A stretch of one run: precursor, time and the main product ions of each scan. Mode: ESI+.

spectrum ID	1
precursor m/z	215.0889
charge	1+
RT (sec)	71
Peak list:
84.961, 15 / 99.045, 7 / 99.092, 8 /
116.072, 16 / 137.060, 7 / 155.034, 11 /
158.929, 9 / 173.094, 7 / 176.939, 11 /
215.089, 100

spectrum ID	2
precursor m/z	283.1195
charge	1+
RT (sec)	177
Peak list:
119.086, 71 / 135.081, 50 / 147.081, 84 /
161.096, 55 / 163.076, 60 / 177.091, 58 /
219.102, 53 / 247.133, 53 / 265.105, 69 /
283.116, 100

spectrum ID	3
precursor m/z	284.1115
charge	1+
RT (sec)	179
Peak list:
84.082, 12 / 164.070, 13 / 206.081, 13 /
210.112, 12 / 224.092, 16 / 252.087, 17 /
266.105, 16 / 266.138, 12 / 267.119, 13 /
284.111, 100

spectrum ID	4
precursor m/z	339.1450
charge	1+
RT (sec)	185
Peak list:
107.086, 11 / 151.112, 12 / 169.123, 13 /
191.084, 13 / 219.064, 17 / 264.098, 12 /
307.130, 16 / 321.103, 21 / 321.141, 15 /
339.142, 100

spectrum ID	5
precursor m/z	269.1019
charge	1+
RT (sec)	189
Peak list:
135.081, 57 / 163.076, 64 / 177.092, 62 /
191.070, 81 / 205.087, 54 / 205.123, 55 /
233.118, 62 / 251.091, 93 / 251.127, 54 /
269.101, 100

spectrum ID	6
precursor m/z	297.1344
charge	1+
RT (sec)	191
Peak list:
173.096, 52 / 191.070, 58 / 191.107, 66 /
215.107, 49 / 219.066, 75 / 219.101, 57 /
233.117, 68 / 261.112, 58 / 279.124, 75 /
297.132, 100

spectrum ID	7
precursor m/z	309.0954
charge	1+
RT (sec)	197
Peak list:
175.075, 80 / 177.055, 66 / 189.091, 65 /
203.070, 83 / 203.105, 77 / 231.066, 63 /
245.117, 88 / 263.085, 92 / 277.119, 71 /
291.127, 100

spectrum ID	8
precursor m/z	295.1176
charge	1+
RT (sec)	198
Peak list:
189.091, 54 / 217.122, 57 / 231.102, 45 /
231.138, 54 / 249.112, 46 / 259.097, 43 /
259.134, 55 / 263.103, 41 / 277.109, 54 /
295.117, 100

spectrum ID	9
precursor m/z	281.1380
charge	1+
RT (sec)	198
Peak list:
161.096, 40 / 175.075, 48 / 189.091, 39 /
203.107, 45 / 217.123, 43 / 221.079, 36 /
245.118, 39 / 263.093, 38 / 263.129, 59 /
281.138, 100

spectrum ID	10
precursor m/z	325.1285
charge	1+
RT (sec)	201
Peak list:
201.092, 42 / 205.086, 40 / 219.101, 50 /
233.116, 38 / 247.096, 54 / 261.113, 36 /
289.110, 42 / 289.144, 40 / 307.119, 61 /
325.127, 100

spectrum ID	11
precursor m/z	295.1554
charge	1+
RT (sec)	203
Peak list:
161.096, 60 / 175.075, 71 / 189.091, 88 /
203.106, 64 / 217.085, 67 / 231.101, 81 /
249.112, 74 / 277.108, 93 / 277.144, 100 /
295.153, 72

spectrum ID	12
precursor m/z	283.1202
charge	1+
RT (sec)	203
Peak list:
163.076, 66 / 177.091, 91 / 205.086, 100 /
205.122, 82 / 219.102, 67 / 219.138, 71 /
247.133, 82 / 265.108, 64 / 265.144, 90 /
283.117, 100

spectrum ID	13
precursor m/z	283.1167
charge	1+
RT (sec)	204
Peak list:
145.102, 37 / 163.076, 44 / 177.091, 52 /
191.107, 38 / 205.086, 63 / 205.122, 40 /
219.138, 42 / 247.133, 59 / 265.144, 46 /
283.113, 100

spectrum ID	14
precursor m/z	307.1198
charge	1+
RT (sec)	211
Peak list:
201.091, 28 / 229.085, 23 / 229.122, 26 /
243.138, 26 / 247.060, 24 / 247.096, 23 /
261.110, 25 / 271.134, 24 / 289.110, 29 /
307.118, 100

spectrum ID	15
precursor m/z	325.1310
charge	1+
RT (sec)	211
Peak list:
173.097, 53 / 177.091, 44 / 201.091, 54 /
219.101, 59 / 229.086, 46 / 247.096, 64 /
261.112, 49 / 307.118, 52 / 307.155, 46 /
325.126, 100

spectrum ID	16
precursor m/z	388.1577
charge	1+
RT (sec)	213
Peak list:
233.081, 50 / 275.093, 56 / 293.104, 78 /
307.119, 56 / 321.098, 69 / 325.130, 47 /
335.150, 72 / 339.109, 52 / 353.124, 100 /
353.162, 82

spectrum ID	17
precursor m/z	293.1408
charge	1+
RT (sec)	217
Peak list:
173.096, 50 / 187.112, 42 / 215.106, 44 /
229.123, 35 / 233.079, 52 / 233.115, 46 /
247.096, 36 / 247.133, 37 / 275.129, 54 /
293.139, 100

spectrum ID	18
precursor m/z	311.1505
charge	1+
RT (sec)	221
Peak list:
173.096, 60 / 205.086, 61 / 205.123, 61 /
215.107, 66 / 233.081, 59 / 233.117, 100 /
247.133, 69 / 275.128, 71 / 293.139, 91 /
311.148, 71

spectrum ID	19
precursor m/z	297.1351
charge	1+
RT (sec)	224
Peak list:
159.081, 55 / 173.096, 56 / 177.091, 62 /
191.107, 72 / 205.085, 51 / 219.102, 100 /
233.117, 50 / 247.097, 52 / 279.123, 63 /
297.133, 87

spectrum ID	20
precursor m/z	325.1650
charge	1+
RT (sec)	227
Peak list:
149.096, 87 / 161.096, 87 / 175.112, 100 /
187.112, 73 / 205.086, 82 / 215.107, 97 /
219.102, 73 / 221.117, 77 / 233.117, 73 /
247.097, 80

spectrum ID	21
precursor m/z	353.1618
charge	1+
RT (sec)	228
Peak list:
161.096, 34 / 173.096, 45 / 187.112, 39 /
215.107, 45 / 229.123, 39 / 257.118, 41 /
275.129, 56 / 289.144, 36 / 335.150, 46 /
353.159, 100

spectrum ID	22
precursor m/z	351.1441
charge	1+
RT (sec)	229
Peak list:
119.086, 32 / 203.107, 31 / 245.117, 35 /
273.113, 45 / 291.124, 37 / 315.160, 29 /
319.123, 36 / 333.135, 49 / 333.171, 38 /
351.143, 100

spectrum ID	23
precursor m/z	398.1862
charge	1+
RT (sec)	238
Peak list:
285.113, 52 / 303.123, 71 / 331.118, 74 /
335.150, 57 / 345.133, 57 / 345.170, 65 /
349.129, 76 / 363.144, 100 / 363.182, 85 /
381.154, 72

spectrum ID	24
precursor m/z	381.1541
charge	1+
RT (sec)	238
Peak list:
151.062, 41 / 157.101, 36 / 215.108, 40 /
229.122, 41 / 243.101, 41 / 257.117, 37 /
303.125, 46 / 303.161, 37 / 349.130, 43 /
381.153, 100

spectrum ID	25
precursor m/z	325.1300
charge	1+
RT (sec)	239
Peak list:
187.112, 88 / 205.086, 78 / 205.123, 69 /
215.107, 100 / 229.123, 78 / 233.081, 79 /
233.117, 71 / 247.096, 72 / 247.133, 96 /
275.129, 85

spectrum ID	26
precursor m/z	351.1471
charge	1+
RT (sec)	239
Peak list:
161.096, 33 / 245.117, 45 / 259.097, 34 /
259.133, 32 / 273.113, 42 / 273.147, 32 /
287.165, 33 / 319.115, 66 / 333.171, 39 /
351.143, 100

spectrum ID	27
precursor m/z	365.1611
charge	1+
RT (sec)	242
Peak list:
157.101, 35 / 173.096, 37 / 199.112, 35 /
227.107, 37 / 241.122, 35 / 269.118, 36 /
287.129, 48 / 315.124, 37 / 347.149, 46 /
365.159, 100

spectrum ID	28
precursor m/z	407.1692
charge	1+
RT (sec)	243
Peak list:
93.071, 33 / 109.065, 34 / 121.065, 32 /
133.101, 41 / 135.081, 34 / 283.134, 33 /
329.139, 34 / 389.156, 38 / 389.203, 32 /
407.167, 100

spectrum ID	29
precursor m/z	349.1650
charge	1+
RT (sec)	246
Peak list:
229.087, 14 / 229.123, 15 / 243.138, 16 /
246.113, 32 / 271.133, 20 / 289.144, 15 /
317.104, 19 / 331.154, 22 / 331.191, 16 /
349.163, 100

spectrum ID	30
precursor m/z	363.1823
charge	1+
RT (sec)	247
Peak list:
119.086, 38 / 225.128, 40 / 257.117, 44 /
285.113, 44 / 285.149, 59 / 299.165, 37 /
317.175, 39 / 327.160, 39 / 345.171, 81 /
363.181, 100

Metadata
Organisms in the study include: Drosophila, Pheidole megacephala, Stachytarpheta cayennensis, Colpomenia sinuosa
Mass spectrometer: Q Exactive
Extract: methanol (100%)
Method: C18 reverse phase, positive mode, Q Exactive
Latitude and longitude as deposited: 21.63 N, 158.05 W
Material: seawater dissolved organic matter
Dataset: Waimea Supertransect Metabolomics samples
